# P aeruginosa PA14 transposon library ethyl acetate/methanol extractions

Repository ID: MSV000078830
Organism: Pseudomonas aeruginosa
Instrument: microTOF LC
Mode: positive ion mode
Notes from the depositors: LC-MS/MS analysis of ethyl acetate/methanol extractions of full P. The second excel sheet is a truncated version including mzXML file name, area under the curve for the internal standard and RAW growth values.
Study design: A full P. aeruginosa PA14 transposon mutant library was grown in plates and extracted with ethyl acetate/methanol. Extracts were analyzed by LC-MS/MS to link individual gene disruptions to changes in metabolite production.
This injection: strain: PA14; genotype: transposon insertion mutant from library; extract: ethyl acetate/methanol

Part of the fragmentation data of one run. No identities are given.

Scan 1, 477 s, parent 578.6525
81.0687 6
116.0491 6
130.1594 8
172.1141 5
273.1989 5
299.3450 5
326.3727 29
328.3930 5
517.1061 6
578.6591 100

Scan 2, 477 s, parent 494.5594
214.2574 4
240.1398 5
240.2612 4
242.2880 5
269.3123 4
270.3177 30
271.3163 5
298.3459 5
483.0160 6
494.5632 100

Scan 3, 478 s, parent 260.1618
146.0588 20
147.0679 16
148.0811 8
159.0670 15
172.0809 9
174.0540 10
175.0629 100
176.0647 17
186.0595 22
189.0787 17

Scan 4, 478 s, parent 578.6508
130.1582 100
141.1446 69
254.0663 53
265.2405 55
286.1931 57
296.1997 59
298.3537 64
326.3785 85
340.4105 52
575.4174 74

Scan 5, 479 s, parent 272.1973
159.0699 42
160.0735 25
172.0758 15
175.0630 11
179.0653 9
184.0723 27
185.0790 27
186.0834 9
270.1824 66
272.2006 100

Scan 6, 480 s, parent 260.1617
104.0509 4
146.0529 9
147.0646 13
158.0553 5
159.0730 9
175.0606 43
176.0652 13
189.0723 6
214.1266 4
260.1631 100

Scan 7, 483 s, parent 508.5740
127.1516 3
175.0362 3
256.3025 9
287.1711 5
298.3401 5
325.0974 3
437.2394 3
469.3639 10
470.3680 4
508.5803 100

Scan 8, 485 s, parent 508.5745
172.1227 3
256.3025 12
257.3075 3
284.3251 5
287.1800 4
288.1700 3
298.3419 11
299.3527 4
469.3753 5
508.5786 100

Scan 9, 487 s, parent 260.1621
100.9666 7
146.0603 5
147.0646 8
175.0638 62
176.0634 9
186.0636 6
188.0786 11
189.0735 8
258.1459 13
260.1635 100

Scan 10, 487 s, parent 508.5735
86.0974 3
172.1173 4
256.2899 5
270.3150 7
284.3246 4
287.1769 5
298.3375 10
469.3760 7
505.3301 4
508.5792 100

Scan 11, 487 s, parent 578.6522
173.1110 4
184.8865 3
298.3463 13
299.3496 6
324.3663 3
326.3805 8
521.4211 4
535.3843 4
575.4048 4
578.6559 100

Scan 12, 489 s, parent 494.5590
240.2680 1
242.2857 3
260.1624 1
268.2881 1
270.3148 10
271.3202 1
298.3452 4
299.3509 1
492.4141 1
494.5642 100

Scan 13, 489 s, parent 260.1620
144.0443 5
146.0592 8
147.0690 19
175.0634 58
176.0655 14
186.0557 7
188.0703 25
189.0695 8
192.0612 6
260.1638 100

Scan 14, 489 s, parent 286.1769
146.0560 66
159.0695 27
172.0752 21
174.0595 27
175.0613 100
176.0652 62
186.0540 63
187.0590 30
188.0689 37
284.2024 23

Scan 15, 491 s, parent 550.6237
296.3302 1
298.3471 11
299.3506 2
548.6084 2
550.6306 100

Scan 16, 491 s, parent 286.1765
104.0446 8
131.0847 10
174.0516 18
175.0660 45
176.0670 24
186.0554 59
188.0723 11
202.0896 9
284.3306 14
286.1801 100

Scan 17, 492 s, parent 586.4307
231.0999 11
242.9237 12
294.9832 12
342.2191 14
362.1836 38
363.1791 12
474.3104 100
506.5653 12
530.3782 58
531.3770 16

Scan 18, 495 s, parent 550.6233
296.3319 1
298.3476 11
299.3493 2
548.6113 3
550.6299 100

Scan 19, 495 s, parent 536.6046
85.1008 2
256.1843 1
283.3109 1
284.3329 7
285.3416 2
296.3257 1
298.3483 7
531.2775 1
534.5756 2
536.6124 100

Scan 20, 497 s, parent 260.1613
144.0443 21
147.0633 37
172.0722 32
175.0595 100
176.0667 23
183.0618 16
188.0708 72
189.0779 25
202.0824 18
258.1820 25

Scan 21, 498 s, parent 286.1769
93.0514 11
158.0474 10
175.0633 71
183.1049 9
186.0553 53
188.0727 21
200.0668 16
202.0788 13
284.3274 13
286.1784 100

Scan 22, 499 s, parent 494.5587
240.2678 1
242.2852 6
260.1569 1
270.3164 12
271.3268 3
296.3414 1
298.3491 3
352.0919 1
444.7754 1
494.5627 100

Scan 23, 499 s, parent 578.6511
130.1558 3
286.1599 3
298.3407 11
326.3813 4
327.3804 2
339.3283 3
422.1508 3
535.2642 2
541.4165 3
578.6551 100

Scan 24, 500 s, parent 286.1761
146.0615 23
158.0632 8
160.1133 8
175.0616 30
176.0665 23
184.0746 18
186.0531 100
187.0549 26
212.0701 8
270.1727 9

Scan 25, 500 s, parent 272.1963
159.0672 33
160.0761 7
168.0737 9
172.0804 9
175.0615 9
184.0783 26
200.0820 7
254.1468 7
270.1802 32
272.1986 100

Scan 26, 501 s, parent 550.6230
296.3305 1
298.3467 17
299.3484 3
548.6086 2
550.6222 100

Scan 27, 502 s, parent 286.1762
91.0516 10
133.0476 11
158.0633 18
174.0510 11
175.0612 93
186.0546 73
187.0598 9
188.0682 17
240.2319 13
286.1767 100

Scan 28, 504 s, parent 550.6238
296.3321 2
298.3483 16
299.3510 3
548.6121 1
550.6251 100

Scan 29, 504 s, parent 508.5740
164.0009 4
245.1049 7
256.3070 8
257.3080 5
270.3136 8
284.3273 13
327.2402 7
469.3705 7
506.3190 4
508.5792 100

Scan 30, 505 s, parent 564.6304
101.0884 35
267.2710 37
298.3489 100
299.3515 51
312.3638 53
345.3567 42
363.1956 30
521.3467 34
561.3232 30
562.6251 42
